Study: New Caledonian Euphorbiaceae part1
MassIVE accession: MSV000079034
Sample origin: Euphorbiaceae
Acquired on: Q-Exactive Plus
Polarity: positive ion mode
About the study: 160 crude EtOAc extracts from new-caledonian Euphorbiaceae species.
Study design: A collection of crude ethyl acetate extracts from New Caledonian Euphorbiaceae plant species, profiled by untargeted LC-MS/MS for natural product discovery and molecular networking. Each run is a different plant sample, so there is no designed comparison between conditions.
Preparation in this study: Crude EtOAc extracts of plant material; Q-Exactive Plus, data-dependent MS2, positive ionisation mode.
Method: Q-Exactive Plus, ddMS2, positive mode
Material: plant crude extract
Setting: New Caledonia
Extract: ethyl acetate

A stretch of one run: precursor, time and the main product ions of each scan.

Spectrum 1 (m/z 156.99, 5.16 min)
115.9641: 999
125.0024: 372
74.9380: 293
106.9921: 243
133.9745: 232
97.0078: 110
92.9483: 107

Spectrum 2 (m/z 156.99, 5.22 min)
115.9641: 999
125.0025: 400
74.9380: 296
106.9921: 260
133.9745: 222
97.0079: 111
92.9484: 99
78.9974: 43

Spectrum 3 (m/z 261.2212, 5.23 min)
93.0703: 999
107.0858: 953
121.1013: 895
135.1168: 849
261.2211: 703
149.1324: 701
81.0703: 696
95.0859: 675
243.2106: 642
163.1480: 551
79.0547: 531
67.0548: 476
109.1014: 327
147.1167: 301
161.1323: 289
145.1011: 287
133.1012: 275
119.0856: 255
131.0855: 239
159.1168: 238
91.0546: 236
105.0702: 229
69.0705: 205
173.1325: 200
187.1482: 198
83.0860: 186
177.1635: 162
55.0549: 140
175.1482: 110
123.1169: 110
244.2148: 105
85.0653: 94
57.0706: 94
99.0806: 90
201.1639: 79
111.0806: 78

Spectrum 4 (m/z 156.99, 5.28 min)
115.9641: 999
125.0025: 315
74.9380: 292
106.9921: 222
133.9745: 219
92.9484: 100
97.0079: 98

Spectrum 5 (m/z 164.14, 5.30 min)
164.1432: 999
113.9639: 692
131.9742: 182
72.9376: 164
90.9481: 80

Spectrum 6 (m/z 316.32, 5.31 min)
316.3206: 999
106.0864: 681
88.0761: 430
57.0706: 148
71.0860: 119
70.0656: 101
85.1016: 75
255.2319: 70
64.9432: 67

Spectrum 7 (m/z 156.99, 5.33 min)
115.9641: 999
125.0025: 300
74.9380: 294
133.9745: 231
106.9921: 193
92.9484: 103
97.0078: 89

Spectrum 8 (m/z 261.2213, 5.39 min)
203.1794: 999
147.1168: 770
243.2108: 655
121.1013: 653
107.0858: 592
187.1482: 574
161.1326: 539
93.0703: 497
133.1013: 482
135.1168: 474
95.0858: 453
109.1014: 377
119.0857: 372
145.1011: 370
159.1168: 361
69.0704: 357
201.1638: 335
81.0704: 331
261.2207: 324
105.0700: 319
149.1326: 313
173.1324: 260
83.0860: 194
79.0547: 188
71.0497: 169
163.1480: 166
131.0857: 164
175.1481: 153
67.0549: 144
244.2142: 134
57.0705: 133
99.0808: 131
123.1168: 116
97.1016: 114
205.1584: 112
192.9620: 73

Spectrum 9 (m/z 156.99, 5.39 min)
115.9642: 999
74.9380: 294
125.0025: 293
133.9746: 235
106.9922: 186
92.9484: 109
97.0079: 89

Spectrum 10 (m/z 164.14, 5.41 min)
164.1431: 999
113.9638: 608
131.9741: 196
72.9376: 153
90.9481: 74

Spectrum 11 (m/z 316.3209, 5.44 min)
316.3206: 999
298.3104: 111
106.0866: 107
88.0760: 92
102.0914: 28
70.0655: 28
71.0861: 17
57.0705: 17
187.1119: 13
300.8091: 7
95.0854: 7

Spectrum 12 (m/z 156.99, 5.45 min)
115.9641: 999
74.9380: 307
125.0025: 288
133.9745: 232
106.9921: 193
92.9484: 112
97.0078: 85

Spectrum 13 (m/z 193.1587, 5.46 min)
135.1167: 999
175.1480: 526
193.1584: 500
107.0856: 343
93.0702: 341
109.0649: 280
119.0857: 278
133.1010: 258
109.1013: 250
81.0703: 213
99.0806: 201
137.0956: 191
95.0861: 152
71.0495: 142
135.0441: 137
107.9599: 135
123.1168: 132
85.0652: 120
105.0701: 109
69.0703: 106
95.0494: 79
176.1513: 51
136.1198: 50
147.1164: 47
67.0547: 45

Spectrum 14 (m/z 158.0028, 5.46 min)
115.9642: 999
125.0025: 970
117.9596: 847
106.9921: 688
74.9380: 382
128.9506: 328
97.0079: 302
55.9350: 291
76.9334: 255
133.9746: 217
135.9699: 199
135.9453: 169
92.9484: 125
146.9610: 125
78.9974: 111
94.9438: 88
153.9557: 81
90.9481: 62
88.9688: 55
116.9606: 52
107.9506: 50
114.9716: 49
102.0916: 49
125.9610: 45
72.9376: 42

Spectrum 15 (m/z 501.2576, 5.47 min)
501.2569: 999
223.0687: 280
94.0265: 56
288.0085: 46

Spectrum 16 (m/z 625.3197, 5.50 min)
463.2661: 999
203.0523: 317
445.2552: 251
464.2684: 194
463.2042: 46

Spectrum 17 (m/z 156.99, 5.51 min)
115.9642: 999
74.9380: 299
125.0025: 249
133.9746: 241
106.9922: 175
92.9484: 97
97.0079: 81

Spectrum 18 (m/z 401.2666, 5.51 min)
369.2396: 999
281.2474: 670
285.1815: 222
401.2693: 216
80.0235: 100
282.2535: 89
370.2437: 74
69.0704: 73
148.0854: 70
83.0859: 60
217.1194: 58
283.2620: 57
71.0860: 43
241.1723: 41

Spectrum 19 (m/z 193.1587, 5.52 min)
109.0650: 999
135.1167: 959
193.1586: 947
175.1480: 649
107.0857: 430
119.0856: 406
133.1012: 387
93.0702: 371
95.0494: 340
109.1014: 313
95.0858: 299
137.0958: 298
123.1169: 281
69.0704: 268
71.0497: 246
81.0704: 244
85.0652: 185
121.1015: 148
149.1324: 140
105.0699: 136
97.1014: 132
123.0806: 120
111.0808: 117
55.0549: 106
151.1116: 102
176.1518: 92
99.0807: 88
83.0860: 85
107.9601: 75
136.1204: 68
147.1164: 62
111.1167: 62
135.0439: 56
97.0652: 50
57.0704: 48
110.0683: 47

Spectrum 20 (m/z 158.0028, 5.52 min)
115.9643: 999
125.0026: 830
117.9596: 799
106.9922: 556
74.9381: 354
128.9508: 260
76.9335: 248
55.9351: 232
133.9747: 227
97.0079: 222
135.9700: 185
92.9485: 125
135.9453: 123
146.9612: 99
78.9975: 87
94.9439: 79
153.9558: 61
90.9482: 49
102.0917: 47
116.9619: 46

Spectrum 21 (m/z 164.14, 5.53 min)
164.1432: 999
113.9638: 606
131.9742: 189
72.9376: 169
90.9481: 72

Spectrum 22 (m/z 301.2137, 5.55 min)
301.2130: 999
64.0754: 403
60.0450: 49
254.2835: 39
58.0658: 34
104.0705: 32
64.9609: 31
140.8962: 30
156.9725: 28

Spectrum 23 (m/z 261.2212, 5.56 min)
203.1793: 999
121.1012: 865
147.1167: 823
95.0857: 752
81.0703: 713
107.0856: 639
135.1167: 616
161.1322: 554
243.2105: 535
69.0704: 507
187.1480: 506
119.0856: 439
93.0701: 428
109.1013: 428
173.1322: 419
133.1011: 378
97.1015: 337
159.1165: 334
201.1635: 286
105.0701: 251
99.0805: 238
145.1010: 230
149.1323: 223
123.1169: 179
83.0859: 179
175.1481: 176
55.0548: 174
261.2201: 170
71.0497: 126
131.0854: 121
113.0963: 112
67.0548: 109
192.9621: 106
160.1227: 101
163.1483: 98
85.0652: 97

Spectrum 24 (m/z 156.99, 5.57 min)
115.9641: 999
74.9380: 291
125.0025: 234
133.9745: 225
106.9921: 159
92.9484: 102
97.0079: 69

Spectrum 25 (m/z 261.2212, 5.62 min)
107.0857: 999
203.1792: 995
121.1012: 938
109.1014: 919
243.2108: 839
147.1168: 835
95.0859: 745
135.1169: 726
93.0702: 721
133.1011: 609
81.0703: 537
173.1322: 510
161.1323: 498
111.1170: 487
187.1480: 486
261.2211: 473
119.0856: 445
69.0704: 444
149.1320: 444
201.1635: 443
105.0702: 398
145.1011: 374
159.1165: 367
123.1168: 233
67.0548: 221
163.1481: 202
79.0547: 199
131.0856: 187
85.0652: 186
55.0549: 164
175.1484: 154
83.0860: 147
91.0545: 141
99.0807: 137
244.2146: 134
204.1829: 132

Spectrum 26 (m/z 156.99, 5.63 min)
115.9642: 999
74.9381: 300
133.9746: 228
125.0026: 213
106.9922: 128
92.9484: 96
97.0079: 64

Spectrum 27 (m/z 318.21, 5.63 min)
285.1822: 999
286.1859: 449
80.0238: 141
165.0886: 109
245.1523: 54

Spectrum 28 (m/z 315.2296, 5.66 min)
315.2296: 999
115.9642: 286
95.0858: 237
153.0190: 212
147.1171: 196
107.0862: 191
219.8684: 181
135.1176: 178
69.0703: 175
109.1009: 174
60.0449: 174
208.8510: 165
145.8317: 161
52.8927: 144
142.1775: 138
133.1677: 138

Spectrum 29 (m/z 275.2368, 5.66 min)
149.1323: 999
81.0704: 506
121.1012: 485
107.0857: 429
93.0703: 411
163.1480: 385
95.0857: 374
135.1166: 345
147.1168: 310
119.0855: 303
109.1014: 278
133.1014: 269
105.0701: 222
113.0960: 216
161.1320: 190
257.2262: 146
69.0704: 138
173.1319: 131
123.1169: 129
67.0547: 129
187.1482: 122
145.1009: 118
175.1476: 117
97.1016: 105
159.1162: 94
55.0549: 86
85.0652: 63
150.1360: 62
201.1637: 57
91.0545: 55
83.0858: 54
217.1944: 50
131.0853: 44

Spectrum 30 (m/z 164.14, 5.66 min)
164.1432: 999
113.9638: 614
131.9741: 186
72.9376: 163
90.9481: 76

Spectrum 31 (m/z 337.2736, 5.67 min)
95.0859: 999
81.0703: 960
109.1013: 582
69.0704: 554
83.0859: 510
67.0548: 497
93.0702: 262
123.1167: 257
57.0341: 225
107.0855: 203
97.1013: 202
121.1011: 194
55.0548: 183
263.2374: 101
133.1013: 96
119.0858: 84
57.0704: 81
147.1162: 80
79.0549: 79
105.0701: 67
161.1320: 60
163.1479: 57
175.1486: 56
337.2740: 55
82.0735: 54
111.1173: 52
149.1322: 52
71.0497: 40

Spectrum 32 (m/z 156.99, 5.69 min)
115.9642: 999
74.9380: 290
133.9746: 237
125.0026: 214
106.9922: 129
92.9484: 103
97.0079: 66

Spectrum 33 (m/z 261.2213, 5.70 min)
121.1012: 999
135.1167: 924
95.0858: 905
93.0703: 864
107.0858: 832
81.0704: 815
203.1794: 779
147.1166: 771
243.2107: 730
161.1323: 632
109.1014: 563
261.2206: 531
69.0705: 503
149.1322: 500
133.1013: 452
187.1482: 442
159.1170: 430
119.0857: 375
145.1014: 373
173.1326: 357
105.0703: 329
79.0547: 323
163.1482: 315
201.1638: 294
67.0549: 291
97.1016: 276
131.0858: 273
83.0859: 249
55.0549: 233
99.0807: 206
204.1832: 152
123.1169: 97
57.0705: 90
113.0963: 87
192.9619: 85
202.1669: 84

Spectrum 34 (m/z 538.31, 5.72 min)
538.3070: 999
185.0417: 64
63.9864: 44
375.2505: 24
301.2018: 22
63.9900: 12
259.0788: 8

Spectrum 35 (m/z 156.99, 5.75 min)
115.9642: 999
74.9381: 298
133.9746: 231
125.0026: 181
106.9922: 117
92.9484: 108
97.0079: 52

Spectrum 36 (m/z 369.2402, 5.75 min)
369.2389: 999
72.0815: 186
95.0858: 123
81.0704: 100
311.1965: 74
189.1622: 70
119.0851: 62
107.0859: 62
173.9130: 59

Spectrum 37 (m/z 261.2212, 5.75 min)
93.0703: 999
121.1013: 930
107.0858: 866
135.1168: 757
261.2210: 728
81.0704: 682
95.0859: 675
149.1324: 627
243.2106: 549
163.1479: 492
79.0547: 482
67.0548: 466
109.1014: 344
119.0856: 291
147.1167: 290
161.1325: 289
145.1009: 279
133.1012: 275
91.0545: 223
173.1324: 221
105.0701: 220
159.1167: 200
69.0705: 200
131.0854: 200
187.1474: 186
177.1638: 132
83.0860: 130
175.1478: 129
55.0549: 124
201.1635: 107
85.0651: 101
97.1013: 94
123.1169: 90
203.1793: 79
57.0705: 78
99.0805: 76

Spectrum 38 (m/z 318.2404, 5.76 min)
318.2405: 999
80.0238: 272
199.1335: 52
69.0704: 33
201.9835: 33

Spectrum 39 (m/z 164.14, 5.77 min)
164.1432: 999
113.9638: 599
131.9742: 172
72.9377: 153
90.9480: 58

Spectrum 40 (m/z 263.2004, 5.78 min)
123.0804: 999
95.0858: 882
121.1013: 275
107.0857: 260
137.0957: 208
81.0703: 148
187.1477: 127
93.0703: 122
67.0547: 102
109.1012: 88
133.1012: 85
125.0962: 80
105.0700: 77
109.0647: 72
227.1790: 64
139.1116: 64
151.1114: 57
79.0546: 57
124.0835: 56
135.1164: 55
96.0891: 53
71.0495: 53
263.2000: 47
147.1165: 46
122.1043: 44
171.1161: 44
